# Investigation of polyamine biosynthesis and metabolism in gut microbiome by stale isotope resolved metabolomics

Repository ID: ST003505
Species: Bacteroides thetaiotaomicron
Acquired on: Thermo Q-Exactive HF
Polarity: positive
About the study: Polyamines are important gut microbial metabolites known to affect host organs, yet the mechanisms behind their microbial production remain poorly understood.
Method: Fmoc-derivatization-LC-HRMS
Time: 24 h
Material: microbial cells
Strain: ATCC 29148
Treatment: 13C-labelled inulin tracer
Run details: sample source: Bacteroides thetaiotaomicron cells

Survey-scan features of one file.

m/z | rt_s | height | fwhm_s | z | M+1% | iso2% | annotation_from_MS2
706.496 | 893 | 8.1e6 | 16 | 1 | 53 | - |
83.061 | 894 | 1.0e7 | 7 | - | - | - |
384.347 | 896 | 1.6e7 | 14 | 1 | 25 | - | C23H46NO3+
663.454 | 897 | 7.3e7 | 26 | 1 | 47 | - |
352.339 | 897 | 2.4e7 | 22 | 1 | 26 | 2 |
406.329 | 897 | 9.3e6 | 11 | 1 | 25 | - | C23H45NNaO3+
83.061 | 904 | 1.1e7 | 12 | - | - | - |
124.087 | 905 | 2.7e7 | 3 | 1 | 7 | - |
123.079 | 905 | 1.6e7 | 3 | 1 | 7 | - |
391.284 | 910 | 1.7e7 | 2 | 1 | 28 | 3 |
83.061 | 912 | 9.3e6 | 4 | - | - | - |
124.087 | 919 | 1.4e7 | 6 | - | - | - | C6H10N3+
547.259 | 919 | 1.3e7 | 2 | 1 | 35 | 8 |
83.061 | 919 | 1.2e7 | 9 | - | - | - |
124.087 | 929 | 1.6e7 | 5 | 1 | 7 | - | C6H10N3+
83.061 | 929 | 1.2e7 | 5 | - | - | - |
284.295 | 932 | 1.5e8 | 13 | 1 | 19 | 2 |
83.061 | 933 | 1.3e7 | 6 | - | - | - |
124.087 | 940 | 1.3e7 | 4 | - | - | - | C6H10N3+
83.061 | 941 | 1.7e7 | 10 | 1 | 5 | - |
83.061 | 947 | 1.1e7 | 5 | - | - | - |
310.310 | 947 | 1.1e8 | 15 | - | - | - |
311.314 | 951 | 2.4e7 | 15 | - | - | - |
341.305 | 963 | 1.1e7 | 14 | - | - | - |
340.357 | 965 | 1.9e7 | 26 | 1 | 23 | - |
359.315 | 965 | 1.5e7 | 15 | - | - | - | MG 18:0, C21H42O4 [M+H]+
685.435 | 965 | 9.4e6 | 16 | 1 | 47 | 12 |
83.061 | 968 | 1.7e7 | 12 | 1 | 5 | - |
124.087 | 968 | 1.9e7 | 4 | 1 | 7 | - |
123.079 | 968 | 9.7e6 | 4 | 1 | 8 | - |
111.021 | 970 | 8.4e6 | 28 | - | - | - |
336.326 | 983 | 1.1e8 | 14 | 1 | 24 | 2 |
366.373 | 983 | 1.6e7 | 31 | 1 | 27 | 4 |
90.526 | 997 | 2.1e7 | 2 | - | - | - |
82.538 | 997 | 1.6e7 | 4 | - | - | - |
94.046 | 998 | 1.9e7 | 4 | - | - | - |
90.526 | 1000 | 7.7e7 | 4 | - | - | - |
94.046 | 1001 | 2.3e7 | 2 | - | - | - |
84.960 | 1001 | 1.3e7 | 4 | - | - | - |
90.526 | 1003 | 1.5e8 | 2 | 1 | 0 | 3 |
392.231 | 1003 | 1.3e7 | 10 | 2 | 54 | - |
94.046 | 1003 | 2.9e7 | 2 | - | - | - |
102.034 | 1004 | 1.4e8 | 3 | 1 | 0 | - |
82.538 | 1004 | 3.1e7 | 3 | 1 | 1 | - |
151.035 | 1004 | 9.8e6 | 12 | 1 | 13 | 15 |
99.532 | 1004 | 1.0e8 | 5 | 1 | 0 | 3 |
125.986 | 1004 | 9.2e7 | 5 | 1 | 3 | 1 |
111.039 | 1004 | 7.0e7 | 9 | - | - | - |
167.013 | 1004 | 6.2e7 | 3 | 1 | 5 | 1 |
143.997 | 1004 | 2.9e7 | 14 | 1 | 4 | - |
123.041 | 1004 | 1.9e7 | 14 | 1 | 4 | 15 |
255.944 | 1004 | 1.4e7 | 9 | 1 | 6 | - |
91.028 | 1004 | 1.4e7 | 13 | - | - | - |
185.024 | 1004 | 1.3e7 | 12 | 1 | 7 | - |
82.538 | 1005 | 3.0e7 | 14 | - | - | - |
97.992 | 1005 | 2.1e7 | 9 | - | - | - |
139.018 | 1005 | 1.2e7 | 11 | 1 | 6 | - |
214.918 | 1006 | 8.1e6 | 10 | - | - | - |
125.986 | 1007 | 8.3e7 | 5 | - | - | - |
84.960 | 1007 | 2.0e7 | 10 | 1 | 2 | 1 |
102.034 | 1008 | 1.4e8 | 6 | - | - | - |
94.046 | 1008 | 2.4e7 | 4 | 1 | 1 | - |
102.536 | 1008 | 1.4e7 | 7 | - | - | - |
99.532 | 1008 | 1.0e8 | 7 | - | - | - |
167.013 | 1008 | 5.9e7 | 6 | - | - | - |
122.547 | 1008 | 9.8e6 | 7 | - | - | - |
94.046 | 1010 | 1.5e7 | 4 | - | - | - |
120.024 | 1011 | 1.2e7 | 3 | - | - | - |
130.008 | 1011 | 1.0e7 | 3 | - | - | - |
102.014 | 1012 | 1.6e7 | 3 | - | - | - |
98.513 | 1012 | 9.6e6 | 7 | - | - | - |
90.526 | 1013 | 1.1e8 | 2 | - | - | - |
99.532 | 1013 | 6.5e7 | 2 | 1 | 1 | - |
82.538 | 1013 | 1.5e7 | 2 | - | - | - |
102.510 | 1013 | 1.2e7 | 12 | - | - | - |
111.039 | 1014 | 4.2e7 | 4 | - | - | - |
167.013 | 1014 | 2.9e7 | 4 | - | - | - |
120.024 | 1014 | 2.2e7 | 2 | - | - | - |
130.008 | 1014 | 1.8e7 | 2 | - | - | - |
144.982 | 1014 | 1.6e7 | 11 | - | - | - |
231.971 | 1014 | 1.6e7 | 13 | 1 | 5 | 12 |
139.497 | 1014 | 1.1e7 | 20 | - | - | - |
94.046 | 1015 | 9.3e6 | 5 | - | - | - |
102.013 | 1016 | 2.8e7 | 3 | - | - | - |
130.008 | 1017 | 2.9e7 | 4 | - | - | - |
118.984 | 1017 | 8.3e6 | 10 | - | - | - |
161.050 | 1018 | 1.9e7 | 7 | 1 | 6 | 6 |
120.024 | 1018 | 4.3e7 | 5 | - | - | - |
102.510 | 1018 | 9.4e6 | 11 | - | - | - |
145.035 | 1019 | 1.2e7 | 27 | 1 | 5 | - |
102.013 | 1019 | 3.8e7 | 4 | - | - | - |
98.512 | 1019 | 1.1e7 | 6 | - | - | - |
158.003 | 1020 | 9.2e7 | 8 | - | - | - |
118.984 | 1020 | 8.0e6 | 12 | - | - | - |
158.003 | 1024 | 1.0e8 | 11 | - | - | - |
143.040 | 1024 | 1.9e8 | 19 | - | - | - |
102.013 | 1024 | 4.5e7 | 7 | 1 | 2 | - |
130.008 | 1024 | 3.9e7 | 13 | - | - | - |
98.512 | 1024 | 1.3e7 | 5 | - | - | - |
199.029 | 1024 | 1.2e7 | 31 | - | - | - |
